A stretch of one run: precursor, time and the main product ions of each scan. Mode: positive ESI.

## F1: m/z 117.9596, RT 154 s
<masses>58.0649 59.0728 76.9327</masses>
<heights>1000 632 45</heights>

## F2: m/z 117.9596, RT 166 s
<masses>58.0649 59.0727 76.9327</masses>
<heights>1000 634 51</heights>

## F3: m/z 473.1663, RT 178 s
<masses>119.0734 134.0606 135.0681 150.0556 235.0776 240.1036 252.1035 254.1199 269.1307 270.1151 279.1157 280.0983 281.1300 293.1303 298.1099 307.1102 309.1264 311.1419 315.1364 325.1211 327.1360 337.1206 338.1551 339.1349 347.1049 349.1197 353.1148 354.1470 355.1318 364.1316 365.1158 382.1428 383.1273 410.1327 411.1228 428.1487</masses>
<heights>78 55 73 43 43 180 125 106 833 238 264 80 86 70 229 129 260 187 1000 253 94 293 44 45 84 43 115 121 94 71 130 309 975 59 97 171</heights>

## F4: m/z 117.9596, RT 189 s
<masses>58.0649 59.0727 76.9327</masses>
<heights>1000 618 40</heights>

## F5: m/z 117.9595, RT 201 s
<masses>58.0649 59.0728 76.9327</masses>
<heights>1000 641 42</heights>

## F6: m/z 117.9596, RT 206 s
<masses>58.0649 59.0728 76.9327</masses>
<heights>1000 625 46</heights>

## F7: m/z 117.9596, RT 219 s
<masses>58.0649 59.0728 76.9327</masses>
<heights>1000 642 38</heights>

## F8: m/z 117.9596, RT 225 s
<masses>58.0649 59.0728</masses>
<heights>1000 620</heights>

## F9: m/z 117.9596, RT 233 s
<masses>58.0649 59.0728 76.9328</masses>
<heights>1000 633 31</heights>

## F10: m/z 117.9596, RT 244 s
<masses>58.0650 59.0728 76.9328</masses>
<heights>1000 621 34</heights>

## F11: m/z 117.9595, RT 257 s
<masses>58.0650 59.0728 76.9328</masses>
<heights>1000 626 35</heights>

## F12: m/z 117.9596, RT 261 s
<masses>58.0650 59.0728</masses>
<heights>1000 624</heights>

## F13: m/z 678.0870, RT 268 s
<masses>307.0614 342.9894 354.9905 358.0131 361.0019 366.9909 367.9984 370.9858 371.9927 382.9862 383.9939 385.0013 386.0095 387.9894 388.9983 395.9936 397.0018 398.9807 402.0058 409.0016 410.0097 411.9890 412.9961 414.0057 422.0095 423.9881 424.9965 426.0039 427.0132 436.9976 438.0047 468.0147 487.0327 491.0284 504.0359 522.0452</masses>
<heights>331 201 941 237 217 243 193 632 312 773 541 399 214 264 579 415 198 291 242 762 473 685 228 233 339 205 271 1000 219 257 677 195 331 266 221 346</heights>

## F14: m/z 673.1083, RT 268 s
<masses>295.0602 354.9896 355.9971 358.0122 366.9904 369.9759 370.9847 371.9926 382.9852 383.9937 385.0005 387.9888 395.9924 396.9999 398.0102 402.0039 407.9936 409.0004 410.0075 411.9879 412.9956 414.0031 419.9934 422.0072 424.9966 426.0032 427.0109 436.9954 438.0028 439.0117 453.9985 468.0128 487.0311 504.0328 505.0428 522.0443</masses>
<heights>110 782 117 160 178 119 256 306 460 485 547 204 367 226 120 397 222 708 309 211 130 300 112 179 220 1000 435 390 470 130 180 132 542 144 104 558</heights>

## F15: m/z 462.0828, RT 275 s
<masses>93.8686 119.0488 147.0441 169.0261 230.9939 254.0791 347.1280</masses>
<heights>32 48 1000 240 569 305 40</heights>

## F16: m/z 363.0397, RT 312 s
<masses>121.0647 131.0490 134.0725 138.9710 156.9823 161.0594 162.0682 243.0350 260.2333 271.0326 297.7241 335.9124</masses>
<heights>1000 66 439 50 170 98 48 73 51 51 33 36</heights>

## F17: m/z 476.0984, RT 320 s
<masses>147.0440 169.0262 230.9938 268.0950</masses>
<heights>1000 162 622 742</heights>

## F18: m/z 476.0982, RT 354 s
<masses>126.9998 161.0595 230.9935 268.0942</masses>
<heights>31 1000 522 409</heights>

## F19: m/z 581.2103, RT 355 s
<masses>201.0756 202.0839 218.0796 228.0646 254.0798 256.0950 268.0948 270.0736 284.0899 285.0978 302.1004</masses>
<heights>45 220 40 44 49 43 354 199 1000 98 957</heights>

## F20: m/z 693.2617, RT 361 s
<masses>147.0441 276.1234 298.1053 358.1257</masses>
<heights>135 230 914 1000</heights>

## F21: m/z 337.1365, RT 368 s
<masses>68.0491 119.0488 120.0522 121.0548 147.0439 148.0472 149.0494 150.0520</masses>
<heights>37 93 102 36 692 1000 626 393</heights>

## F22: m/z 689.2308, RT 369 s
<masses>147.0442 274.1079 296.0903 356.1112</masses>
<heights>364 79 1000 924</heights>

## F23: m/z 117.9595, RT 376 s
<masses>58.0649 59.0728</masses>
<heights>1000 616</heights>

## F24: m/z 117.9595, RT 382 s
<masses>58.0649 59.0727</masses>
<heights>1000 623</heights>

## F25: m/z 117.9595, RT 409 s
<masses>58.0649 59.0727</masses>
<heights>1000 624</heights>

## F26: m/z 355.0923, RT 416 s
<masses>98.9745 131.0510 135.0447 149.0606 161.0598 209.0721 224.9528 225.0672 237.0659 253.0625 254.0701 265.0629 281.0578 302.9926 309.0527</masses>
<heights>39 47 214 48 99 56 40 194 89 1000 147 63 218 43 283</heights>

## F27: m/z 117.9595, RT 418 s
<masses>58.0650 59.0728</masses>
<heights>1000 647</heights>

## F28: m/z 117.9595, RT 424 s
<masses>58.0649 59.0727</masses>
<heights>1000 615</heights>

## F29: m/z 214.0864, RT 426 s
<masses>55.9342 70.9577 71.9290 72.9369 73.9447 82.0285 88.9682 90.9474 91.9552 96.9607 105.9345 107.9502 113.9635 114.9712 123.9452 128.9506 133.0647 146.9612</masses>
<heights>1000 39 71 206 316 295 35 180 95 275 215 33 151 170 33 505 40 33</heights>

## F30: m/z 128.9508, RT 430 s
<masses>55.0543 55.9342 69.0445 69.9337</masses>
<heights>78 153 1000 158</heights>

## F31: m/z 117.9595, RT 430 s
<masses>58.0653 59.0732</masses>
<heights>1000 617</heights>

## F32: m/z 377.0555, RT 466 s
<masses>69.0338 70.0654 131.0268 131.0497 140.9590 161.0606 162.0679 230.1187 231.1277 306.7768 320.2454 346.1613</masses>
<heights>36 160 41 110 44 1000 69 57 63 34 35 38</heights>

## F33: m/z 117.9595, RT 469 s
<masses>58.0649 59.0728</masses>
<heights>1000 625</heights>

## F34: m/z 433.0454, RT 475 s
<masses>191.0701 244.0967 259.1201 287.1152</masses>
<heights>1000 42 228 111</heights>

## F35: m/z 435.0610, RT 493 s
<masses>121.0647 190.0624 193.0861 205.0496 221.0811 222.0867 272.1285 274.1078 289.1312 302.1022 317.1257</masses>
<heights>161 63 54 67 1000 35 51 211 204 91 216</heights>

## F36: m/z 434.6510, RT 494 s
<masses>121.0644 190.0622 193.0855 205.0497 221.0809 222.0877 272.1279 274.1076 289.1310 302.1021 317.1256</masses>
<heights>75 54 47 82 1000 33 48 226 221 87 255</heights>

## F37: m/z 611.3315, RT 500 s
<masses>86.0961 206.0572 221.0809 222.0843 306.1704 307.1736</masses>
<heights>39 55 1000 547 273 261</heights>

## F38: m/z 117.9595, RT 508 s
<masses>58.0649 59.0727 76.9326</masses>
<heights>1000 636 31</heights>

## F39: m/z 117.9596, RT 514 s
<masses>58.0649 59.0728</masses>
<heights>1000 623</heights>

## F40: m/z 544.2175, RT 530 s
<masses>111.0169 187.0400 193.0861 194.0938 201.0547 277.0851 287.0560 337.1074 355.1173</masses>
<heights>55 53 343 1000 152 69 54 148 126</heights>

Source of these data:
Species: Piper
Instrument: Orbitrap ID-X
Preparation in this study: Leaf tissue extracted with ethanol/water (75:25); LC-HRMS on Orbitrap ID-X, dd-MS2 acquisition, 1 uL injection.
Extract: ethanol/water 75:25
Method: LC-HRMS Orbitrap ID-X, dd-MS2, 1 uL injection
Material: leaf
Dataset: Piper Plants LC-HRMS Screening
Tags: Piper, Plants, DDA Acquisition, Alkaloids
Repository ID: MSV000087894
